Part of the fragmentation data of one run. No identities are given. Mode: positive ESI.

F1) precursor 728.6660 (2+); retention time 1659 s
#mass/charge, norm. int.
384.3256, 100
401.3515, 45
105.0697, 29
386.3430, 28
131.0854, 20
355.2975, 14
117.0697, 13
145.1007, 8
382.3858, 6
665.6009, 5
532.0018, 5
647.6273, 5
175.9445, 5
327.6764, 5
201.1635, 5
392.4252, 4
221.4863, 4
298.0662, 4
96.8344, 4
63.9502, 4
186.5849, 3
77.3321, 3

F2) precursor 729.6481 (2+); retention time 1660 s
#mass/charge, norm. int.
384.3256, 100
412.3565, 69
105.0698, 56
401.3522, 39
386.3412, 33
131.0856, 32
117.0698, 26
429.3839, 23
385.3281, 20
355.3007, 15
145.1006, 12
383.3309, 9
122.0962, 9
387.3448, 9
403.3688, 8
693.6252, 8
187.1481, 7
402.3542, 7
367.2969, 6
173.1321, 6
91.9913, 5
95.0856, 5

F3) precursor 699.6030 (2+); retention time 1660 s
#mass/charge, norm. int.
384.3251, 100
105.0698, 65
401.3523, 34
382.3096, 32
399.3374, 27
400.3633, 23
131.0853, 21
355.3004, 18
417.3417, 15
122.0963, 14
117.0697, 13
400.3180, 12
663.5785, 12
120.0806, 6
145.1008, 6
367.2988, 6
681.5891, 6
95.0853, 6
105.0005, 5
173.1328, 5
157.1006, 5
365.2838, 5

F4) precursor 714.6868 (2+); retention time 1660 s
#mass/charge, norm. int.
386.3413, 100
105.0698, 71
415.3766, 35
414.3727, 28
385.3294, 18
403.3666, 18
384.3266, 17
122.0964, 9
401.3514, 8
131.0856, 7
402.3528, 6
106.0732, 5
117.0697, 5
432.4026, 5
387.3437, 5
358.3098, 4
102.9466, 3
58.0651, 3
83.0854, 3
81.0699, 3
110.6782, 3
356.2976, 2

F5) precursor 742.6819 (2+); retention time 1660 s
#mass/charge, norm. int.
386.3413, 100
58.0653, 96
384.3248, 66
105.0696, 55
74.0963, 34
401.3536, 33
403.3681, 26
414.3726, 16
381.3846, 12
100.1119, 9
117.0701, 9
131.0858, 9
68.2132, 8
436.7700, 8
356.2897, 8
94.5020, 7
103.2973, 7
79.4979, 7
97.8596, 6
211.0124, 6

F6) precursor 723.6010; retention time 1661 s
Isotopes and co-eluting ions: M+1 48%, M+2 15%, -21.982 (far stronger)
#mass/charge, norm. int.
723.5995, 100
59.0492, 4
59.0603, 3
223.1290, 3
385.2775, 2
131.9051, 2
61.9171, 2

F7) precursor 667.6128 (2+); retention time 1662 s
#mass/charge, norm. int.
386.3413, 100
105.0698, 95
100.1120, 46
649.6498, 44
384.3258, 43
384.4014, 34
383.3932, 32
382.3875, 28
385.4062, 19
131.0853, 17
381.3853, 16
101.1154, 13
367.3717, 11
355.3001, 11
117.0699, 11
365.3599, 10
117.1384, 10
145.1007, 8
401.3507, 8
368.3780, 6
122.0965, 5
83.0854, 5

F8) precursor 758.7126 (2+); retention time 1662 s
#mass/charge, norm. int.
74.0964, 100
384.3254, 65
414.3727, 61
401.3518, 37
105.0698, 36
386.3410, 13
431.3988, 12
58.0652, 11
131.0850, 10
355.2997, 10
695.6343, 5
755.7513, 5
117.0697, 5
122.0960, 5
641.5377, 5
223.7327, 4
131.0606, 4
158.6418, 4
353.2816, 4
121.2071, 4
178.9188, 3
54.9008, 3

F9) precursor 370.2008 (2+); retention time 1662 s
#mass/charge, norm. int.
370.2008, 100
328.1531, 10
325.3279, 9
84.0806, 8
352.1888, 5
199.1886, 4
198.1853, 3
86.0598, 3
107.0491, 2
133.0648, 2
324.3271, 2
70.0651, 2
264.1580, 2
198.2041, 1
96.0808, 1
257.0214, 1
222.1123, 1
212.8872, 1
310.1439, 1
227.7944, 1
161.0604, 1
88.9858, 1

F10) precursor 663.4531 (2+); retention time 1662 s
#mass/charge, norm. int.
495.2652, 100
381.3833, 52
439.2030, 50
551.3278, 36
100.1119, 34
645.6262, 20
383.1383, 18
364.3571, 16
607.3916, 12
57.0700, 9
117.1384, 6
327.0781, 5
83.0852, 3
242.2135, 3
158.6415, 3
144.3144, 3
194.2515, 3
125.2156, 3
89.1513, 2
242.7395, 2
85.9678, 2
58.3169, 2

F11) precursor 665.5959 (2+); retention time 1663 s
#mass/charge, norm. int.
383.3990, 100
381.3834, 99
100.1120, 97
647.6440, 66
364.3566, 24
366.3727, 24
117.1385, 23
83.0854, 5
384.3251, 5
105.0699, 2
55.0544, 2
95.0854, 2
97.1014, 2
497.2721, 1
267.2676, 1
109.1008, 1
81.0698, 1
272.5858, 1
59.0492, 1
449.3414, 1

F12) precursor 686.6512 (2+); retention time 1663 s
#mass/charge, norm. int.
387.3445, 100
105.0698, 90
386.3409, 88
385.3288, 54
384.3253, 36
106.0732, 19
131.0854, 17
402.3561, 17
404.3713, 15
403.3678, 13
401.3525, 12
117.0697, 11
122.0963, 11
356.3018, 8
355.2993, 7
145.1010, 6
132.0888, 4
668.6109, 4
95.0855, 4
159.1163, 3
81.0696, 3
187.1481, 3

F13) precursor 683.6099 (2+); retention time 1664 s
#mass/charge, norm. int.
384.3255, 100
382.3869, 83
647.6353, 77
100.1120, 55
383.3898, 53
381.3830, 34
105.0697, 32
401.3520, 30
131.0855, 25
101.1154, 17
365.3605, 17
355.2979, 15
117.0698, 14
366.3636, 12
117.1386, 10
145.1012, 10
364.3567, 5
386.3390, 5
122.0963, 5
367.2997, 5
665.5944, 4
95.0854, 4

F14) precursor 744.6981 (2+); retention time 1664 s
#mass/charge, norm. int.
386.3411, 100
384.3256, 83
105.0698, 55
401.3525, 38
403.3670, 30
60.0810, 20
355.2990, 14
131.0856, 13
667.6125, 11
122.0961, 10
59.0605, 9
117.0698, 9
60.0557, 6
382.3085, 6
417.3418, 5
400.3590, 5
399.3350, 4
367.2993, 4
384.2757, 3
414.3731, 3
187.1488, 3
201.1629, 3

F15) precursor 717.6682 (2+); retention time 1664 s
#mass/charge, norm. int.
105.0697, 100
384.3254, 93
401.3521, 33
387.3439, 32
372.3254, 26
417.3456, 25
386.3405, 24
131.0853, 23
385.3281, 23
382.3095, 20
122.0963, 18
117.0696, 16
400.3210, 16
399.3364, 15
355.2994, 14
402.3555, 13
145.1009, 9
187.1481, 7
120.0805, 7
365.2834, 7
663.5800, 7
404.3698, 6

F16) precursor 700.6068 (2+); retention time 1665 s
#mass/charge, norm. int.
105.0698, 100
386.3411, 80
385.3288, 69
384.3249, 65
131.0855, 31
401.3553, 26
382.3096, 21
122.0961, 20
383.3127, 19
402.3543, 18
106.0732, 17
145.1008, 17
664.5897, 16
143.0163, 15
400.3445, 14
358.3112, 13
117.0696, 12
399.3372, 12
403.3631, 12
143.0859, 11
55.0180, 11
215.4292, 10

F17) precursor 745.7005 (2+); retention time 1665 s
#mass/charge, norm. int.
384.3253, 100
401.3529, 54
387.3449, 43
105.0698, 41
386.3410, 34
385.3277, 26
131.0853, 19
665.5925, 17
402.3542, 16
355.2988, 15
117.0697, 14
60.0809, 11
404.3697, 11
403.3671, 9
122.0964, 8
106.0734, 7
367.3021, 6
215.1790, 5
668.6110, 5
145.1008, 4
59.0606, 4
60.0558, 4

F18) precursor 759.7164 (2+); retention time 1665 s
#mass/charge, norm. int.
59.0605, 100
74.0963, 68
384.3244, 31
385.3297, 28
415.3749, 19
105.0697, 19
414.3731, 14
402.3559, 11
401.3524, 8
58.0652, 7
75.0998, 7
97.0761, 6
561.3361, 5
131.0855, 5
788.3513, 5
387.3421, 5
530.3329, 5
193.1514, 4
83.0488, 4
77.6651, 4
126.2645, 4
120.7832, 4

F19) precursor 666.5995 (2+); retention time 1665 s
#mass/charge, norm. int.
100.1119, 100
648.6472, 79
382.3865, 72
384.4022, 72
381.3835, 49
383.3987, 45
365.3604, 20
117.1384, 18
101.1152, 17
367.3751, 13
366.3736, 11
364.3576, 11
83.0855, 6
118.1422, 4
382.4359, 4
101.1093, 3
385.3281, 3
384.3277, 3
133.6552, 2
105.0698, 2
55.0546, 2
285.1592, 2

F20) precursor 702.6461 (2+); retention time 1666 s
#mass/charge, norm. int.
385.3286, 100
384.3255, 80
402.3553, 45
401.3521, 34
105.0697, 31
131.0854, 24
117.0697, 15
356.3026, 13
666.5991, 12
358.3101, 11
355.2993, 10
145.1010, 10
106.0731, 8
132.0885, 6
122.0962, 5
368.3031, 5
187.1479, 4
173.1320, 4
143.0853, 3
118.0730, 3
81.0698, 3
201.1637, 3

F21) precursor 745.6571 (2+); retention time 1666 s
#mass/charge, norm. int.
384.3258, 100
401.3531, 58
105.0698, 46
387.3442, 42
386.3407, 40
385.3286, 33
402.3536, 23
665.5952, 21
131.0855, 19
60.0809, 14
404.3714, 14
355.2993, 13
117.0698, 13
122.0963, 9
106.0729, 7
145.1013, 7
403.3675, 7
60.0558, 7
668.6132, 7
367.2962, 6
201.1643, 4
417.3474, 4

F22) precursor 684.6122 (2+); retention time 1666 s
#mass/charge, norm. int.
385.3285, 100
384.3250, 82
105.0697, 49
648.6391, 43
383.3895, 34
402.3547, 33
382.3864, 31
131.0854, 30
401.3517, 24
117.0696, 24
100.1119, 21
386.3408, 16
356.3006, 14
101.1154, 13
145.1009, 13
384.3911, 13
355.2977, 11
366.3635, 11
381.3828, 10
118.0498, 8
106.0730, 7
91.9917, 7

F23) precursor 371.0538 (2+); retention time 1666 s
#mass/charge, norm. int.
195.0359, 100
116.9678, 41
129.0545, 21
111.0438, 14
101.0596, 12
147.0650, 10
268.9498, 6
57.0701, 6
71.0855, 5
310.9972, 5
329.0070, 5
325.3288, 3
184.8555, 3
118.9836, 3
192.8967, 3
199.1881, 2
91.9914, 2
159.0147, 2
91.0572, 2
353.0438, 2
83.0489, 2
134.9778, 2

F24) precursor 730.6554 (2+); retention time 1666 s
#mass/charge, norm. int.
386.3409, 100
384.3253, 60
105.0697, 42
401.3519, 26
403.3674, 22
131.0853, 11
122.0963, 8
117.0698, 7
667.6122, 7
355.2986, 7
145.1010, 3
367.2983, 2
201.1634, 2
95.0853, 2
187.1485, 2
413.3608, 2
385.3296, 2
173.1322, 2
59.0493, 2
215.1788, 2
109.1010, 1
159.1171, 1

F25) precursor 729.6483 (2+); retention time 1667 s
#mass/charge, norm. int.
384.3254, 100
412.3569, 65
105.0697, 55
401.3519, 41
131.0854, 37
386.3403, 33
429.3844, 31
117.0696, 29
385.3290, 21
355.2991, 14
145.1008, 11
383.3294, 10
402.3559, 9
403.3692, 9
122.0965, 8
693.6202, 7
367.2989, 6
201.1631, 5
215.1790, 5
173.1320, 5
387.3445, 5
95.0854, 5

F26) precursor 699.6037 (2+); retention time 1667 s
#mass/charge, norm. int.
384.3256, 100
105.0697, 71
401.3529, 53
382.3091, 38
399.3357, 28
131.0854, 26
400.3632, 22
417.3441, 20
122.0964, 19
355.2952, 16
663.5761, 16
117.0695, 15
400.3166, 10
145.1011, 10
171.1165, 7
95.0855, 6
143.0855, 6
365.2826, 6
367.2972, 5
681.5900, 5
353.2828, 5
530.3124, 5

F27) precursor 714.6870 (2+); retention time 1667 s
#mass/charge, norm. int.
386.3411, 100
105.0698, 73
415.3760, 33
414.3718, 28
384.3262, 21
385.3290, 16
403.3689, 14
122.0966, 9
401.3519, 7
131.0851, 6
106.0731, 6
58.0652, 6
432.4021, 5
117.0697, 4
431.3986, 4
358.3103, 4
387.3414, 3
97.1008, 3
356.3035, 3
402.3517, 3
246.0269, 3
221.8473, 3

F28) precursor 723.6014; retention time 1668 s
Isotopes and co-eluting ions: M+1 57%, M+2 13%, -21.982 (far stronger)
#mass/charge, norm. int.
723.6000, 100
59.0493, 5
479.8184, 3
193.8726, 3
59.0605, 3
256.1803, 3
166.8505, 3
217.2233, 3
283.7391, 2
60.0808, 2
74.0825, 2

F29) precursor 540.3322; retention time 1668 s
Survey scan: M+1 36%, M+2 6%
#mass/charge, norm. int.
399.7953, 100
101.0593, 97
301.7664, 91
96.8870, 76
121.1176, 71
73.0774, 69

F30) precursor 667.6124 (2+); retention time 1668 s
#mass/charge, norm. int.
386.3407, 100
105.0697, 92
100.1118, 54
384.3251, 47
649.6496, 42
383.3922, 31
384.4012, 30
382.3875, 29
385.4057, 19
117.0696, 17
131.0852, 16
381.3838, 15
101.1151, 14
367.3742, 10
401.3514, 9
145.1007, 8
117.1386, 8
122.0960, 7
368.3782, 7
366.3659, 7
365.3591, 6
355.2976, 6

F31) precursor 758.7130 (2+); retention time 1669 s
#mass/charge, norm. int.
74.0963, 100
384.3257, 65
414.3716, 57
105.0698, 36
401.3526, 30
386.3402, 17
131.0851, 14
58.0652, 12
117.0695, 10
355.2988, 10
431.3976, 10
695.6429, 6
665.5912, 5
788.0093, 5
462.7650, 5
308.1171, 4
634.4162, 4
122.0957, 4
481.8768, 4
180.9658, 4
68.0689, 4
223.0436, 4

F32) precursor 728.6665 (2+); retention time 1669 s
#mass/charge, norm. int.
384.3253, 100
105.0697, 38
401.3518, 38
386.3398, 33
131.0854, 19
355.2980, 13
117.0699, 9
145.1012, 7
403.3662, 6
121.3202, 6
382.3847, 5
122.0961, 5
220.9987, 5
742.3746, 5
235.2188, 5
310.2748, 5
453.2252, 4
234.5756, 4
144.0183, 4
209.8289, 4
187.9312, 4
103.1403, 4

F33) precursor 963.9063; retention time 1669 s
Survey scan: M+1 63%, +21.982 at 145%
#mass/charge, norm. int.
381.3831, 100
645.6278, 80
100.1118, 34
364.3566, 22
117.1384, 5
91.9921, 4
701.8584, 2
696.0888, 2
83.0855, 2
507.8812, 2
391.3425, 2
111.0832, 2
402.3845, 2
170.0800, 2
201.0295, 2
69.9755, 2

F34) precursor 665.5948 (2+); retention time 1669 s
#mass/charge, norm. int.
383.3988, 100
100.1119, 94
381.3832, 93
647.6439, 62
366.3729, 24
364.3564, 24
117.1384, 24
83.0854, 5
384.3250, 4
55.0543, 2
105.0697, 2
95.0854, 2
267.2674, 2
85.1010, 2
71.0855, 1
355.2967, 1
629.6344, 1
81.0697, 1
131.0853, 1
109.1011, 1
272.5656, 1
226.1317, 1

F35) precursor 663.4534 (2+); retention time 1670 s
#mass/charge, norm. int.
495.2655, 100
381.3827, 57
439.2027, 53
551.3264, 45
100.1119, 32
383.1394, 20
645.6271, 19
364.3568, 17
607.3857, 8
117.1385, 8
57.0699, 7
327.0741, 4
453.7189, 3
103.2688, 3
145.0849, 3
240.8318, 3
118.5658, 3
71.1280, 3
123.4359, 3
56.0733, 2
77.3682, 2
51.4183, 2

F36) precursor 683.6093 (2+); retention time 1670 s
#mass/charge, norm. int.
384.3254, 100
647.6341, 90
382.3863, 87
100.1120, 53
383.3895, 53
401.3515, 35
381.3831, 33
105.0698, 31
131.0852, 24
365.3604, 21
101.1152, 18
117.0696, 14
355.2981, 14
366.3621, 14
117.1386, 11
364.3570, 11
145.1010, 10
367.2998, 7
386.3405, 5
645.6285, 5
122.0965, 4
201.1641, 3

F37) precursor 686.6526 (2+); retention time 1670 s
#mass/charge, norm. int.
387.3443, 100
386.3409, 89
105.0697, 82
385.3288, 50
384.3253, 36
402.3556, 17
404.3705, 16
106.0731, 15
117.0698, 13
131.0855, 12
401.3514, 12
403.3663, 11
122.0963, 10
356.3005, 9
355.2987, 7
145.1009, 6
668.6110, 5
132.0887, 4
118.0729, 3
367.2970, 3
81.0696, 2
143.0856, 2

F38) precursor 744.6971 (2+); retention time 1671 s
#mass/charge, norm. int.
386.3411, 100
384.3253, 68
105.0698, 50
401.3514, 33
403.3677, 27
60.0809, 15
131.0852, 11
59.0606, 10
122.0965, 9
667.6127, 8
117.0696, 8
355.2997, 8
145.1012, 6
382.3084, 5
60.0557, 4
399.3345, 4
367.2989, 4
400.3572, 3
414.3735, 3
417.3465, 3
663.5753, 3
81.0697, 3

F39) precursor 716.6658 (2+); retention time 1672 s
#mass/charge, norm. int.
386.3412, 100
384.3257, 61
105.0698, 51
401.3514, 35
403.3680, 21
358.3096, 20
131.0852, 15
355.2993, 10
117.0694, 9
387.3439, 8
667.6098, 8
122.0963, 7
375.3356, 7
372.3256, 6
388.3463, 5
60.0808, 4
639.5811, 3
145.1012, 3
331.4083, 2
699.0032, 2
367.2987, 2
95.0853, 2

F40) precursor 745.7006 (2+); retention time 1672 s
#mass/charge, norm. int.
384.3253, 100
401.3524, 60
387.3435, 42
105.0698, 41
386.3415, 37
385.3296, 30
665.5953, 19
402.3549, 18
131.0853, 17
355.2997, 15
117.0692, 13
60.0809, 9
404.3705, 9
403.3679, 8
668.6129, 7
122.0964, 7
145.1012, 6
59.0604, 5
356.3024, 4
60.0557, 4
367.2999, 4
143.0854, 4

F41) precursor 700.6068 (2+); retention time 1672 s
#mass/charge, norm. int.
105.0698, 100
384.3264, 70
386.3397, 63
385.3278, 52
401.3587, 45
383.3111, 30
402.3540, 22
131.0858, 20
122.0966, 19
143.0159, 19
399.3327, 17
117.0695, 17
382.3113, 15
355.3000, 14
106.0732, 13
417.3459, 12
89.0054, 11
311.2387, 10
95.0855, 10
726.8705, 9
418.3484, 9
55.0181, 9

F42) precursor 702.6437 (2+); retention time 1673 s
#mass/charge, norm. int.
385.3288, 100
384.3254, 80
402.3551, 62
401.3522, 47
666.6011, 21
105.0697, 11
131.0852, 10
358.3093, 10
356.3030, 9
117.0696, 7
355.2978, 7
375.3364, 5
367.2993, 4
368.3028, 4
132.0888, 3
145.1005, 3
122.0963, 3
639.5814, 2
173.1322, 2
221.0432, 2
486.5905, 2
201.1636, 2

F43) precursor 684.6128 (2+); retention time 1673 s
#mass/charge, norm. int.
385.3288, 100
384.3250, 69
105.0698, 56
648.6362, 37
131.0854, 35
383.3897, 32
382.3860, 31
100.1118, 27
401.3522, 25
117.0697, 25
402.3545, 24
386.3417, 20
356.3054, 16
384.3915, 13
101.1153, 12
365.3599, 9
381.3822, 9
355.2990, 9
145.1010, 9
366.3619, 8
106.0732, 8
122.0964, 7

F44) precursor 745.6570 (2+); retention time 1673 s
#mass/charge, norm. int.
384.3254, 100
401.3526, 67
387.3447, 39
105.0697, 38
386.3412, 31
385.3288, 26
665.5991, 19
117.0698, 15
402.3562, 15
131.0854, 13
404.3694, 10
355.2979, 9
60.0808, 8
145.1008, 8
403.3669, 7
201.1635, 6
59.0492, 5
59.0606, 5
122.0961, 5
668.6143, 5
60.0557, 5
106.0732, 4

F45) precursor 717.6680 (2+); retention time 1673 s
#mass/charge, norm. int.
105.0698, 100
384.3254, 88
387.3437, 40
401.3522, 38
385.3289, 29
386.3403, 28
417.3455, 27
131.0852, 23
122.0963, 23
372.3261, 23
399.3379, 23
382.3098, 21
117.0700, 20
355.2995, 16
400.3206, 15
402.3547, 10
663.5791, 9
359.3123, 9
106.0734, 8
404.3714, 7
145.1012, 7
143.0853, 6

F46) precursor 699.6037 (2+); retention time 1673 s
#mass/charge, norm. int.
384.3253, 100
105.0698, 78
382.3107, 39
401.3524, 32
399.3370, 30
400.3636, 25
131.0854, 20
417.3436, 17
117.0701, 16
355.2992, 16
122.0963, 15
663.5807, 13
400.3180, 12
145.1014, 11
143.0852, 8
681.5929, 7
367.2991, 7
169.1000, 6
171.1157, 6
95.0853, 6
365.2830, 5
81.0698, 5

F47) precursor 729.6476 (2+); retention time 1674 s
#mass/charge, norm. int.
384.3255, 100
412.3568, 69
105.0698, 55
401.3521, 51
386.3410, 44
131.0853, 37
117.0697, 29
429.3820, 28
385.3271, 16
145.1012, 14
355.2994, 12
122.0965, 9
402.3541, 9
383.3309, 9
693.6265, 9
173.1325, 7
367.3001, 7
143.0855, 6
159.1170, 6
403.3671, 5
95.0854, 4
187.1479, 4

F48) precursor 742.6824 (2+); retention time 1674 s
#mass/charge, norm. int.
386.3405, 100
58.0653, 91
384.3258, 68
105.0697, 54
403.3694, 25
401.3521, 24
74.0963, 19
117.0693, 14
386.2958, 14
355.3022, 13
414.3727, 11
494.6560, 10
640.3840, 9
131.0857, 9
77.6131, 8
173.4382, 8
74.4558, 7
60.6989, 7

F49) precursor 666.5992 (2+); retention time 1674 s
#mass/charge, norm. int.
100.1120, 100
648.6472, 85
382.3864, 70
384.4019, 68
381.3831, 54
383.3988, 54
117.1385, 18
365.3605, 16
367.3759, 15
366.3722, 14
101.1152, 14
364.3562, 13
83.0853, 6
384.3249, 3
131.0851, 3
385.3302, 3
105.0698, 3
118.1421, 2
55.0544, 2
59.0493, 2
118.1346, 2
405.2323, 2

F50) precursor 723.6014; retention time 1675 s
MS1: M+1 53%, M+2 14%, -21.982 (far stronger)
#mass/charge, norm. int.
723.5991, 100
59.0605, 5
59.0493, 4
495.2737, 3
698.1292, 2
195.2143, 2
355.0246, 2
225.9207, 2
484.4330, 2
54.9475, 2
51.0113, 1

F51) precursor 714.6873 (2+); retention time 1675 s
#mass/charge, norm. int.
386.3411, 100
105.0698, 77
415.3763, 30
414.3723, 27
384.3258, 22
385.3281, 18
403.3677, 17
122.0962, 9
106.0731, 8
131.0855, 7
358.3094, 7
402.3560, 5
387.3438, 5
95.0853, 5
145.1005, 5
401.3521, 5
431.4004, 5
117.0698, 5
58.0653, 4
356.3000, 3
355.2989, 3
711.0392, 3

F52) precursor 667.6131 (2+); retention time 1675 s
#mass/charge, norm. int.
386.3410, 100
105.0697, 80
100.1119, 46
384.3260, 45
649.6501, 40
382.3861, 29
383.3928, 28
384.4016, 24
385.4039, 18
101.1153, 16
131.0851, 14
117.0695, 12
381.3852, 12
117.1385, 10
367.3742, 8
145.1013, 7
366.3662, 7
401.3528, 7
122.0961, 6
368.3792, 6
403.3666, 5
83.0855, 5

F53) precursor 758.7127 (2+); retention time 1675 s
#mass/charge, norm. int.
74.0964, 100
384.3249, 62
414.3727, 51
105.0699, 39
401.3528, 21
386.3412, 12
431.3992, 12
58.0653, 11
355.2984, 11
131.0852, 7
122.0966, 7
117.0698, 5
695.6355, 5
145.1012, 4
412.3525, 4
689.9513, 4
355.0768, 4
139.4271, 3
102.9059, 3
105.6674, 3
108.1606, 3
286.2164, 3

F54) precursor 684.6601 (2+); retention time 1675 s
#mass/charge, norm. int.
385.3289, 100
384.3253, 94
105.0698, 62
648.6389, 49
402.3560, 40
383.3899, 36
382.3868, 35
131.0853, 33
100.1118, 32
401.3507, 26
117.0698, 24
386.3401, 19
356.3044, 19
101.1151, 17
132.0888, 14
355.2991, 13
384.3911, 12
381.3837, 11
145.1010, 10
106.0730, 9
95.0851, 8
118.0734, 8

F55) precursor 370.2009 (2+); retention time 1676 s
#mass/charge, norm. int.
370.2008, 100
328.1541, 10
84.0808, 10
325.3278, 7
199.1886, 4
107.0491, 4
86.0597, 3
133.0640, 3
198.1853, 3
352.1912, 2
70.0652, 2
121.0645, 2
147.0802, 2
163.0752, 2
301.4919, 1
110.0963, 1
324.3264, 1
133.0855, 1
177.1746, 1
68.1172, 1
126.0907, 1
84.2852, 1

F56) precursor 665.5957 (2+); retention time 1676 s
#mass/charge, norm. int.
381.3832, 100
383.3990, 96
100.1119, 96
647.6437, 64
364.3566, 24
117.1385, 23
366.3729, 21
83.0855, 5
384.3235, 4
55.0545, 3
95.0857, 3
117.0697, 2
81.0698, 2
629.6341, 2
91.9987, 2
267.2669, 2
59.0492, 2
97.1010, 2
388.8903, 1
131.0852, 1
631.9516, 1
640.8310, 1

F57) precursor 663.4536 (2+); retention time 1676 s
#mass/charge, norm. int.
495.2653, 100
381.3837, 64
439.2035, 54
551.3276, 42
100.1120, 32
645.6301, 24
383.1412, 15
364.3564, 14
607.3892, 10
327.0785, 6
117.1382, 6
57.0700, 4
357.3474, 3
121.1889, 3
500.4409, 3
348.8821, 3
149.6514, 3
181.4952, 2
114.6403, 2
51.0988, 2

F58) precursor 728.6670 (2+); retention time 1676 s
#mass/charge, norm. int.
384.3249, 100
401.3525, 48
105.0697, 42
386.3410, 30
131.0854, 16
117.0696, 14
355.2983, 13
382.3826, 9
665.5919, 6
757.9169, 6
143.0860, 5
122.0963, 5
403.3671, 5
119.7900, 5
110.4910, 5
355.8816, 5
254.1746, 5
272.1062, 4
197.1332, 4
292.3047, 4
131.8475, 4
119.7987, 4

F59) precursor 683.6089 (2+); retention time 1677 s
#mass/charge, norm. int.
384.3253, 100
382.3869, 76
647.6343, 74
100.1120, 56
383.3898, 49
381.3835, 37
105.0697, 32
401.3522, 31
131.0854, 20
365.3603, 19
117.0697, 18
355.2993, 17
101.1152, 15
117.1383, 11
366.3627, 11
364.3568, 9
145.1010, 9
83.0853, 7
187.1481, 6
173.1326, 5
386.3408, 5
81.0699, 4

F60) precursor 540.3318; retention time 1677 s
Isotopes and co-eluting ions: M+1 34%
#mass/charge, norm. int.
101.0599, 100
231.0987, 87
52.0046, 75
140.8656, 73
122.8966, 71
57.0700, 67

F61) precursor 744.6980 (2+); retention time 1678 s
#mass/charge, norm. int.
386.3409, 100
384.3253, 74
105.0697, 42
401.3519, 36
403.3680, 27
60.0810, 17
355.2990, 13
131.0855, 12
59.0605, 11
667.6135, 11
122.0962, 9
117.0698, 7
60.0557, 6
382.3110, 5
399.3372, 5
414.3727, 4
384.2758, 4
145.1017, 3
681.5898, 3
356.4482, 2
663.5905, 2
399.5247, 2

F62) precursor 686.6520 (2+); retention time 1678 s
#mass/charge, norm. int.
387.3443, 100
105.0698, 78
386.3409, 77
385.3287, 54
384.3258, 34
402.3542, 17
106.0731, 16
131.0853, 15
404.3705, 14
403.3675, 13
117.0698, 12
401.3519, 10
122.0963, 9
356.3020, 8
145.1008, 8
355.2999, 6
132.0888, 4
668.6102, 3
95.0851, 3
187.1474, 3
97.1011, 3
109.1010, 3

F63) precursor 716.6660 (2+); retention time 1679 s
#mass/charge, norm. int.
386.3410, 100
384.3253, 71
105.0697, 59
401.3509, 30
403.3660, 24
358.3109, 18
131.0853, 10
117.0698, 8
355.2984, 8
122.0962, 6
667.6085, 6
387.3427, 6
367.2994, 6
372.3270, 6
145.1011, 5
91.9913, 4
388.3463, 4
375.3374, 3
639.5878, 3
60.0809, 3
159.1158, 3
416.3805, 3

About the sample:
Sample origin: Homo sapiens
Instrument: Thermo Q Exactive Orbitrap
Run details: genotype: wild type; time: 24 hours; treatment: 13C3 serine tracer; method: reversed phase C30, positive mode; material: lung cancer cells; strain: A549
Title: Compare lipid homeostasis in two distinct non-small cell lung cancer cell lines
